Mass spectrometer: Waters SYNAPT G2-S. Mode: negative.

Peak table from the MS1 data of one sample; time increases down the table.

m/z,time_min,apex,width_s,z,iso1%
249.075,4.21,5.9e2,20,-,-
186.928,4.21,4.9e2,76,-,-
317.878,4.21,3.8e2,45,-,-
446.899,4.21,3.4e2,32,-,-
322.910,4.21,3.1e2,63,-,-
311.017,4.21,2.5e2,32,-,-
164.927,4.21,2.5e2,35,-,-
175.959,4.21,2.4e2,43,-,-
301.067,4.21,2.0e2,36,-,-
443.147,4.29,8.3e2,25,-,-
539.239,4.29,7.3e2,23,-,-
435.124,4.29,4.7e2,32,-,-
167.917,4.29,2.0e2,36,-,-
409.108,4.29,1.8e2,28,-,-
519.139,4.35,5.0e2,28,-,-
134.061,4.35,3.9e2,36,-,-
400.125,4.35,3.2e2,28,-,-
431.185,4.40,9.9e2,35,-,-
345.115,4.40,3.2e2,28,-,-
178.948,4.40,1.9e2,48,-,-
411.195,4.54,7.9e2,20,-,-
339.138,4.54,5.9e2,13,-,-
329.099,4.54,4.6e2,48,-,-
153.091,4.54,1.9e2,17,-,-
453.166,4.62,3.9e2,36,-,-
385.163,4.68,7.5e2,25,-,-
310.927,4.68,7.2e2,20,-,-
251.090,4.68,2.1e2,23,-,-
275.091,4.68,1.6e2,28,-,-
313.036,4.76,5.2e2,23,-,-
375.163,4.76,3.4e2,31,-,-
371.895,4.76,3.1e2,68,-,-
188.010,4.76,2.3e2,31,-,-
165.041,4.76,1.8e2,76,-,-
611.075,4.82,6.5e2,36,-,-
565.073,4.82,5.0e2,33,-,-
451.153,4.82,4.0e2,28,-,-
143.935,4.82,2.3e2,92,-,-
389.178,4.82,1.6e2,53,-,-
461.192,4.87,1.7e2,20,-,-
329.868,4.95,3.6e2,44,-,-
446.897,4.95,3.2e2,76,-,-
167.918,4.95,3.1e2,97,-,-
322.906,4.95,2.7e2,53,-,-
211.905,4.95,2.5e2,28,-,-
240.903,4.95,2.5e2,28,-,-
291.880,4.95,2.1e2,56,-,-
118.966,4.95,1.9e2,51,-,-
520.901,5.01,4.7e2,36,-,-
225.112,5.01,4.0e2,53,-,-
253.105,5.09,5.1e2,31,-,-
407.843,5.09,3.5e2,35,-,-
254.914,5.09,3.3e2,51,-,-
154.947,5.09,2.4e2,40,-,-
238.929,5.09,2.2e2,64,-,-
325.036,5.15,4.2e2,28,-,-
475.118,5.15,3.0e2,36,-,-
163.941,5.15,2.3e2,48,-,-
246.037,5.15,1.6e2,28,-,-
151.923,5.23,8.7e2,101,-,-
289.882,5.23,6.8e2,113,-,-
403.154,5.23,6.6e2,23,-,-
194.904,5.23,4.8e2,79,-,-
297.898,5.23,3.8e2,20,-,-
186.938,5.23,3.8e2,28,-,-
207.930,5.23,3.5e2,157,-,-
507.143,5.23,2.9e2,44,-,-
347.170,5.23,2.8e2,28,-,-
206.971,5.23,2.7e2,89,-,-
467.146,5.23,2.6e2,20,-,-
567.061,5.23,2.2e2,23,-,-
465.835,5.23,2.0e2,20,-,-
582.870,5.23,1.8e2,76,-,-
385.181,5.28,9.2e2,36,-,-
500.080,5.28,4.2e2,23,-,-
453.167,5.28,3.6e2,36,-,-
588.886,5.28,2.9e2,63,-,-
172.990,5.28,2.9e2,41,-,-
533.826,5.28,2.1e2,31,-,-
102.949,5.28,1.9e2,76,-,-
308.093,5.28,1.8e2,28,-,-
339.862,5.34,3.4e2,107,-,-
306.920,5.34,2.8e2,28,-,-
525.224,5.34,2.8e2,31,-,-
352.850,5.34,2.0e2,61,-,-
481.134,5.34,1.6e2,36,-,-
378.913,5.42,6.5e2,61,-,-
384.930,5.42,6.4e2,117,-,-
243.878,5.42,6.3e2,116,-,-
254.924,5.42,5.6e2,88,-,-
161.925,5.42,2.5e2,41,-,-
449.100,5.48,7.5e2,25,-,-
452.915,5.48,5.4e2,81,-,-
205.086,5.48,5.3e2,31,-,-
469.162,5.48,3.3e2,28,-,-
150.915,5.48,2.5e2,64,-,-
514.882,5.48,2.4e2,68,-,-
539.239,5.56,8.3e2,13,-,-
185.117,5.56,8.3e2,25,-,-
445.187,5.56,6.3e2,20,-,-
497.119,5.56,4.1e2,33,-,-
443.149,5.56,1.4e2,23,-,-
101.941,5.61,9.5e2,124,-,-
397.854,5.61,3.9e2,149,-,-
453.149,5.61,3.2e2,36,-,-
233.929,5.61,1.8e2,81,-,-
205.050,5.75,3.3e2,23,-,-
222.080,5.75,3.0e2,36,-,-
365.881,5.75,3.0e2,68,-,-
453.130,5.81,5.7e2,45,-,-
353.084,5.81,5.6e2,28,-,-
477.127,5.81,3.8e2,28,-,-
386.148,5.81,3.4e2,33,-,-
375.161,5.89,6.5e2,33,-,-
465.171,5.89,4.8e2,61,-,-
146.938,5.89,4.3e2,20,-,-
287.146,5.94,8.8e2,32,-,-
265.104,5.94,7.1e2,40,-,-
285.130,5.94,6.5e2,32,-,-
391.154,5.94,6.0e2,28,-,-
445.162,5.94,5.9e2,40,-,-
229.143,5.94,5.5e2,32,-,-
451.151,5.94,5.0e2,45,-,-
134.061,5.94,4.3e2,13,-,-
463.115,5.94,2.6e2,33,-,-
528.278,6.02,9.2e2,32,-,-
115.003,6.08,8.4e2,20,-,-
274.108,6.08,6.7e2,17,-,-
513.184,6.08,6.6e2,24,-,-
447.167,6.08,6.2e2,25,-,-
461.187,6.08,5.8e2,20,-,-
313.034,6.08,5.4e2,37,-,-
241.015,6.08,3.6e2,41,-,-
412.199,6.16,1.0e3,20,-,-
425.137,6.16,8.9e2,53,-,-
504.182,6.16,8.6e2,32,-,-
457.162,6.16,5.7e2,28,-,-
473.197,6.16,5.6e2,42,-,-
421.143,6.16,4.4e2,40,-,-
491.146,6.16,3.0e2,45,-,-
521.229,6.22,1.0e3,20,-,-
457.197,6.22,8.5e2,44,-,-
163.075,6.22,5.7e2,32,-,-
435.120,6.22,5.3e2,28,-,-
473.139,6.22,4.2e2,37,-,-
475.210,6.28,8.5e2,48,-,-
521.155,6.28,6.6e2,37,-,-
293.147,6.28,6.4e2,28,-,-
319.115,6.28,4.0e2,32,-,-
187.096,6.28,3.7e2,48,-,-
432.224,6.36,4.7e2,32,-,-
213.148,6.36,4.1e2,57,-,-
493.200,6.36,3.2e2,32,-,-
277.105,6.36,2.7e2,52,-,-
531.270,6.42,8.7e2,24,-,-
346.166,6.42,7.8e2,36,-,-
257.173,6.42,6.0e2,52,-,-
535.303,6.42,3.9e2,33,-,-
379.095,6.42,3.7e2,33,-,-
401.194,6.50,4.7e2,37,-,-
485.193,6.50,4.1e2,28,-,-
439.224,6.50,4.1e2,60,-,-
457.106,6.50,2.3e2,32,-,-
547.205,6.56,9.1e2,36,-,-
549.185,6.56,5.9e2,45,-,-
162.022,6.56,5.9e2,62,-,-
533.285,6.56,5.6e2,32,-,-
297.129,6.56,5.6e2,28,-,-
103.003,6.56,5.2e2,32,-,-
551.237,6.56,4.0e2,25,-,-
501.223,6.56,4.0e2,69,-,-
467.219,6.56,3.9e2,49,-,-
291.119,6.56,3.4e2,24,-,-
488.184,6.64,9.9e2,32,-,-
401.175,6.64,8.5e2,49,-,-
481.161,6.64,8.3e2,44,-,-
367.208,6.64,7.9e2,17,-,-
325.162,6.64,6.9e2,28,-,-
355.154,6.64,6.6e2,17,-,-
458.200,6.64,6.2e2,28,-,-
532.276,6.64,5.3e2,36,-,-
379.208,6.64,5.3e2,28,-,-
463.152,6.70,9.9e2,28,-,-
423.227,6.70,9.1e2,20,-,-
281.137,6.70,8.9e2,40,-,-
237.110,6.70,8.7e2,20,-,-
635.254,6.70,7.7e2,17,-,-
505.198,6.70,7.6e2,37,-,-
297.167,6.70,7.1e2,60,-,-
315.177,6.70,6.8e2,28,-,-
581.285,6.70,5.8e2,20,-,-
501.261,6.70,4.2e2,52,-,-
349.197,6.75,9.2e2,32,-,-
281.619,6.75,8.2e2,28,-,-
317.097,6.75,5.8e2,25,-,-
401.213,6.75,4.0e2,37,-,-
353.193,6.83,7.3e2,37,-,-
232.057,6.83,6.9e2,17,-,-
453.242,6.83,6.0e2,45,-,-
475.247,6.83,5.5e2,60,-,-
